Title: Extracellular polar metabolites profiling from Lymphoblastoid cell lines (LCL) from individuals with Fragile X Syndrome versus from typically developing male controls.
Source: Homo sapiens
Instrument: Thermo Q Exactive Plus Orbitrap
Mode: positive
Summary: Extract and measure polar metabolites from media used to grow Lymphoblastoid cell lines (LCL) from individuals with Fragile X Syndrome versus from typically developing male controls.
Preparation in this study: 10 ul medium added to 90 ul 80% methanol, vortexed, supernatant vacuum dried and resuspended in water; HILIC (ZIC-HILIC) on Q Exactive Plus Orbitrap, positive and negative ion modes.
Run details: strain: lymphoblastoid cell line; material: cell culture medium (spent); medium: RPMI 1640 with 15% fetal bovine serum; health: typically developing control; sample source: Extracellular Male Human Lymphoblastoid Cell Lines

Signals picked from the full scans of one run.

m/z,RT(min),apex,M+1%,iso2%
230.247,3.86,2.6e5,24,-
347.140,3.86,2.0e5,-,-
186.076,3.86,1.3e5,-,-
274.055,3.86,8.6e4,-,-
159.157,3.86,7.8e4,-,-
159.100,3.86,4.8e4,-,-
346.144,3.86,4.5e4,-,-
89.073,3.86,2.8e4,-,-
196.077,3.88,3.2e5,-,-
106.065,3.88,1.4e5,-,-
170.092,3.88,1.4e5,-,-
244.154,3.88,1.1e5,-,-
195.081,3.88,8.3e4,-,-
245.149,3.88,6.5e4,-,-
337.139,3.88,6.3e4,-,-
198.112,3.88,6.0e4,-,-
342.319,3.88,5.7e4,-,-
503.319,3.88,5.2e4,-,-
111.067,3.88,4.9e4,-,-
759.220,3.88,4.4e4,-,-
178.035,3.88,4.3e4,-,-
308.085,3.88,3.9e4,-,-
369.428,3.88,3.8e4,-,-
154.061,3.90,3.0e5,-,-
170.100,3.90,1.3e5,-,-
193.097,3.90,1.2e5,-,-
123.068,3.90,7.4e4,-,-
198.017,3.90,5.8e4,-,-
104.037,3.90,4.9e4,-,-
685.202,3.90,4.5e4,-,-
134.117,3.90,4.4e4,-,-
100.040,3.90,4.3e4,-,-
758.219,3.90,4.3e4,-,-
82.014,3.90,3.5e4,-,-
130.032,3.90,3.5e4,-,-
403.425,3.93,1.1e5,-,-
204.087,3.93,9.3e4,-,-
286.103,3.93,9.0e4,-,-
122.060,3.93,8.3e4,-,-
151.086,3.93,7.9e4,-,-
178.108,3.93,5.3e4,-,-
164.070,3.93,4.7e4,-,-
178.118,3.93,4.1e4,-,-
185.201,3.93,3.9e4,-,-
229.154,3.93,3.7e4,-,-
86.084,3.93,3.4e4,-,-
142.086,3.95,2.9e5,-,-
242.113,3.95,1.1e5,-,-
151.116,3.95,7.3e4,-,-
417.376,3.95,6.9e4,-,-
271.074,3.95,6.6e4,-,-
520.374,3.95,4.8e4,-,-
226.107,3.95,4.7e4,-,-
198.149,3.95,3.8e4,-,-
135.066,3.95,3.5e4,-,-
85.040,3.95,3.5e4,-,-
399.127,3.98,1.2e5,-,-
124.040,3.98,6.2e4,-,-
107.061,3.98,5.9e4,-,-
142.097,3.98,5.5e4,-,-
206.081,3.98,5.3e4,-,-
218.138,3.98,4.9e4,-,-
200.128,3.98,3.8e4,-,-
377.145,4.00,4.1e5,19,-
143.081,4.00,1.0e5,-,-
111.020,4.00,7.5e4,-,-
83.050,4.00,4.4e4,-,-
127.050,4.00,3.7e4,-,-
101.116,4.00,3.3e4,-,-
162.055,4.02,1.9e5,-,-
151.097,4.02,1.4e5,-,-
167.081,4.02,1.1e5,-,-
208.133,4.02,1.0e5,-,-
206.117,4.02,8.7e4,-,-
339.264,4.02,4.9e4,-,-
225.123,4.02,4.7e4,-,-
175.119,4.02,4.7e4,-,-
211.107,4.02,4.6e4,-,-
165.102,4.02,4.2e4,-,-
213.123,4.02,3.9e4,-,-
113.112,4.02,3.6e4,-,-
156.102,4.02,3.5e4,-,-
188.107,4.02,3.1e4,-,-
207.124,4.02,2.7e4,-,-
283.103,4.05,3.9e5,16,-
198.076,4.05,1.1e5,-,-
218.211,4.05,4.8e4,-,-
117.960,4.05,4.7e4,-,-
334.142,4.05,4.3e4,-,-
399.249,4.05,4.1e4,-,-
182.085,4.05,3.9e4,-,-
187.108,4.05,3.4e4,-,-
214.099,4.05,3.1e4,-,-
124.041,4.07,6.4e4,-,-
160.984,4.07,3.3e4,-,-
234.133,4.10,7.7e4,-,-
312.130,4.12,3.0e5,14,-
180.088,4.12,2.3e5,-,-
91.055,4.12,1.6e5,-,-
209.128,4.12,7.4e4,-,-
263.081,4.15,5.7e4,-,-
170.117,4.15,4.1e4,-,-
95.086,4.15,4.0e4,-,-
185.128,4.15,3.4e4,-,-
198.124,4.15,3.1e4,-,-
285.200,4.17,5.3e4,-,-
150.066,4.17,4.6e4,-,-
111.044,4.17,4.5e4,-,-
191.093,4.17,3.9e4,-,-
190.107,4.19,4.2e5,13,-
155.118,4.19,1.0e5,-,-
89.108,4.19,7.2e4,-,-
157.097,4.19,7.1e4,-,-
98.080,4.19,5.0e4,-,-
232.142,4.19,4.8e4,-,-
88.073,4.19,4.5e4,-,-
178.097,4.19,4.2e4,-,-
229.118,4.19,4.2e4,-,-
186.008,4.19,3.6e4,-,-
420.331,4.19,3.5e4,-,-
250.051,4.22,1.2e5,-,-
194.081,4.22,9.0e4,-,-
357.087,4.22,7.8e4,-,-
338.105,4.22,6.0e4,-,-
358.233,4.22,5.4e4,-,-
138.091,4.22,3.8e4,-,-
226.107,4.22,3.2e4,-,-
158.081,4.24,2.5e5,-,-
140.070,4.24,1.5e5,-,-
160.095,4.24,8.8e4,-,-
179.093,4.24,8.3e4,-,-
272.160,4.24,7.2e4,-,-
85.029,4.24,6.2e4,-,-
168.077,4.24,5.2e4,-,-
99.075,4.24,4.2e4,-,-
252.074,4.24,4.1e4,-,-
206.103,4.24,3.6e4,-,-
121.040,4.24,3.1e4,-,-
273.059,4.27,3.3e5,-,-
227.102,4.27,2.7e5,-,-
268.104,4.27,1.5e5,-,-
289.033,4.27,9.3e4,-,-
138.043,4.27,7.0e4,-,-
188.092,4.27,6.3e4,-,-
216.123,4.27,6.0e4,-,-
150.128,4.27,5.4e4,-,-
186.185,4.27,5.0e4,-,-
398.083,4.27,4.5e4,-,-
229.191,4.27,4.4e4,-,-
180.113,4.27,4.1e4,-,-
192.138,4.27,4.1e4,-,-
141.051,4.27,3.9e4,-,-
70.066,4.29,4.0e5,-,-
296.135,4.29,3.9e5,15,-
180.065,4.29,3.0e5,-,-
143.154,4.29,2.7e5,-,-
257.149,4.29,1.2e5,-,-
146.154,4.29,6.0e4,-,-
233.067,4.29,5.8e4,-,-
119.090,4.29,4.8e4,-,-
560.470,4.29,4.5e4,-,-
100.087,4.29,3.9e4,-,-
154.134,4.29,3.7e4,-,-
210.076,4.29,3.3e4,-,-
230.138,4.31,8.1e4,-,-
239.981,4.31,6.5e4,-,-
136.062,4.31,6.5e4,-,-
113.103,4.31,4.9e4,-,-
234.185,4.31,4.4e4,-,-
192.985,4.31,3.8e4,-,-
206.139,4.31,3.2e4,-,-
260.149,4.31,3.0e4,-,-
98.060,4.34,9.5e4,-,-
76.357,4.34,6.4e4,-,-
173.165,4.34,5.8e4,-,-
201.196,4.34,5.7e4,-,-
211.107,4.34,4.9e4,-,-
247.129,4.34,4.8e4,-,-
711.194,4.34,4.7e4,-,-
260.071,4.34,4.5e4,-,-
160.984,4.34,4.4e4,-,-
419.061,4.36,7.3e4,-,-
267.173,4.39,4.2e5,13,-
289.100,4.39,1.5e5,-,-
140.070,4.39,9.8e4,-,-
114.105,4.39,5.6e4,-,-
190.050,4.39,5.5e4,-,-
141.983,4.39,5.4e4,-,-
186.076,4.39,5.3e4,-,-
133.101,4.39,5.2e4,-,-
186.124,4.39,4.5e4,-,-
189.113,4.39,4.2e4,-,-
185.184,4.39,3.9e4,-,-
228.086,4.41,4.1e5,-,-
197.128,4.41,3.1e5,-,-
402.125,4.41,1.1e5,-,-
574.224,4.41,6.8e4,-,-
134.027,4.41,6.1e4,-,-
690.214,4.41,5.9e4,-,-
98.984,4.41,5.4e4,-,-
240.142,4.41,5.4e4,-,-
178.126,4.41,3.5e4,-,-
397.080,4.43,2.5e5,-,-
669.204,4.43,2.1e5,-,-
258.108,4.43,1.9e5,-,-
155.081,4.43,6.9e4,-,-
134.096,4.43,5.5e4,-,-
305.124,4.46,3.2e5,25,-
392.075,4.46,1.0e5,-,-
222.087,4.48,1.3e5,-,-
215.103,4.48,1.0e5,-,-
113.054,4.48,5.4e4,-,-
182.085,4.48,4.8e4,-,-
90.055,4.51,4.0e5,-,-
727.207,4.51,3.4e5,41,13
203.110,4.51,2.4e5,-,-
198.076,4.51,1.7e5,-,-
332.111,4.51,1.3e5,-,-
749.187,4.51,9.2e4,63,-
162.112,4.51,9.1e4,-,-
670.206,4.51,8.3e4,-,-
216.196,4.51,7.5e4,-,-
353.080,4.51,7.3e4,-,-
179.118,4.51,7.1e4,-,-
196.097,4.51,6.3e4,-,-
221.092,4.51,6.1e4,-,-
761.144,4.51,5.4e4,-,-
709.196,4.53,2.4e5,47,-
398.174,4.53,2.1e5,-,-
347.082,4.53,1.5e5,-,-
705.224,4.53,1.4e5,-,-
253.131,4.53,1.4e5,-,-
221.115,4.53,1.3e5,-,-
258.131,4.53,8.8e4,-,-
116.034,4.53,7.7e4,-,-
72.045,4.53,7.5e4,-,-
246.114,4.53,7.1e4,-,-
88.278,4.55,1.6e5,-,-
597.204,4.55,1.3e5,-,-
203.081,4.55,9.9e4,-,-
393.069,4.55,9.2e4,-,-
140.037,4.55,8.9e4,-,-
190.126,4.55,6.5e4,-,-
101.060,4.55,5.1e4,-,-
399.250,4.55,3.9e4,-,-
177.102,4.58,1.4e5,-,-
189.069,4.58,1.3e5,-,-
419.195,4.58,1.1e5,-,-
371.167,4.58,9.2e4,-,-
88.112,4.58,6.5e4,-,-
271.092,4.58,5.1e4,-,-
550.196,4.60,2.0e5,39,-
290.153,4.60,1.6e5,-,-
217.064,4.60,1.6e5,-,-
134.117,4.60,1.3e5,-,-
217.118,4.60,8.0e4,-,-
110.097,4.60,6.9e4,-,-
171.145,4.60,5.6e4,-,-
198.112,4.60,5.3e4,-,-
108.056,4.60,4.7e4,-,-
146.081,4.62,4.0e5,-,-
128.071,4.62,3.3e5,-,-
264.124,4.62,2.5e5,-,-
91.054,4.62,1.9e5,-,-
467.195,4.62,1.2e5,-,-
356.124,4.62,1.2e5,-,-
81.070,4.62,5.6e4,-,-
130.065,4.62,4.8e4,-,-
198.097,4.65,2.8e5,-,-
198.095,4.65,2.5e5,-,-
212.103,4.65,1.7e5,-,-
152.057,4.65,1.5e5,-,-
309.108,4.65,1.4e5,-,-
198.101,4.65,1.0e5,-,-
309.145,4.65,8.5e4,-,-
156.102,4.65,6.9e4,-,-
106.086,4.65,6.9e4,-,-
198.106,4.65,6.3e4,-,-
71.050,4.65,5.0e4,-,-
184.060,4.67,1.6e5,-,-
329.093,4.67,1.2e5,-,-
267.077,4.67,8.9e4,-,-
170.117,4.67,4.9e4,-,-
146.117,4.70,3.3e5,-,-
114.075,4.70,2.7e5,-,-
126.055,4.70,1.6e5,-,-
127.050,4.70,1.2e5,-,-
109.101,4.70,7.5e4,-,-
213.138,4.72,4.5e5,-,-
114.058,4.72,3.5e5,-,-
279.116,4.72,3.1e5,-,-
222.079,4.72,3.0e5,-,-
261.105,4.72,2.9e5,-,-
114.028,4.72,2.9e5,-,-
325.121,4.72,2.4e5,-,-
358.154,4.72,2.0e5,-,-
152.082,4.72,2.0e5,-,-
137.082,4.72,1.8e5,-,-
265.136,4.72,1.7e5,-,-
127.098,4.72,1.6e5,-,-
125.038,4.72,1.6e5,-,-
138.055,4.72,1.4e5,-,-
229.133,4.72,1.3e5,-,-
139.069,4.72,1.3e5,-,-
275.139,4.72,1.1e5,-,-
139.098,4.72,9.4e4,-,-
171.153,4.72,8.6e4,-,-
127.123,4.72,7.4e4,-,-
114.053,4.74,4.6e5,-,-
311.146,4.74,3.0e5,-,-
170.096,4.74,1.3e5,-,-
159.157,4.74,9.4e4,-,-
176.070,4.74,8.4e4,-,-
800.272,4.74,7.7e4,-,-
156.077,4.77,1.9e5,-,-
155.093,4.79,2.1e5,-,-
99.043,4.79,1.3e5,-,-
218.144,4.79,1.1e5,-,-
122.097,4.79,1.1e5,-,-
247.144,4.79,1.0e5,-,-
134.071,4.79,8.7e4,-,-
211.082,4.79,8.1e4,-,-
86.072,4.81,3.3e5,-,-
335.174,4.81,2.5e5,-,-
228.122,4.81,2.4e5,-,-
85.029,4.81,1.7e5,-,-
139.086,4.81,1.6e5,-,-
249.107,4.81,1.3e5,-,-
237.087,4.81,1.2e5,-,-
124.041,4.81,1.2e5,-,-
481.174,4.81,8.5e4,-,-
153.139,4.81,7.9e4,-,-
114.073,4.84,4.5e5,-,-
127.087,4.84,2.2e5,-,-
183.078,4.84,1.3e5,-,-
339.140,4.86,3.3e5,-,-
114.081,4.86,1.6e5,-,-
114.054,4.89,3.6e5,-,-
170.092,4.89,2.4e5,-,-
689.214,4.89,2.4e5,-,-
152.022,4.89,2.1e5,-,-
121.078,4.89,1.8e5,-,-
120.075,4.89,1.7e5,-,-
120.123,4.89,9.4e4,-,-
120.067,4.89,9.2e4,-,-
76.357,4.89,7.2e4,-,-
162.091,4.89,6.8e4,-,-
166.093,4.91,3.7e5,-,-
120.076,4.91,3.4e5,-,-
325.153,4.91,1.9e5,31,-
219.042,4.91,1.5e5,-,-
259.190,4.91,8.4e4,-,-
166.106,4.91,7.0e4,-,-
110.097,4.91,6.4e4,-,-
142.142,4.91,5.9e4,-,-
350.120,4.93,4.1e5,-,-
298.114,4.93,3.2e5,-,-
180.138,4.93,2.5e5,-,-
102.047,4.93,1.8e5,-,-
306.054,4.93,1.5e5,-,-
217.027,4.93,1.4e5,-,-
121.065,4.93,1.2e5,-,-
143.081,4.93,8.4e4,-,-
115.095,4.93,7.2e4,-,-
216.196,4.93,6.4e4,-,-
178.016,4.93,5.4e4,-,-
304.059,4.96,2.7e5,-,-
167.083,4.96,2.5e5,-,-
192.102,4.96,2.2e5,-,-
409.066,4.96,2.0e5,-,-
207.113,4.96,1.7e5,-,-
140.126,4.96,1.1e5,-,-
176.092,4.96,1.0e5,-,-
329.092,4.96,8.8e4,-,-
89.071,4.96,7.9e4,-,-
525.473,4.96,7.7e4,-,-
260.070,4.96,7.5e4,-,-
474.312,4.96,7.5e4,-,-
178.006,4.96,7.4e4,-,-
193.095,4.96,5.7e4,-,-
399.250,4.96,5.6e4,-,-
250.050,4.98,4.2e5,-,-
387.084,4.98,3.0e5,-,-
121.078,4.98,2.5e5,-,-
188.068,4.98,1.7e5,-,-
119.073,4.98,1.5e5,-,-
263.032,4.98,1.5e5,-,-
248.064,4.98,1.3e5,-,-
93.070,4.98,1.2e5,-,-
389.079,4.98,1.1e5,-,-
258.132,4.98,9.8e4,-,-
219.032,4.98,9.6e4,-,-
411.061,4.98,9.1e4,-,-
185.092,4.98,9.0e4,-,-
320.096,4.98,7.3e4,-,-
426.168,4.98,7.0e4,-,-
192.138,4.98,6.9e4,-,-
77.039,4.98,6.7e4,-,-
142.097,4.98,5.6e4,-,-
156.065,4.98,5.4e4,-,-
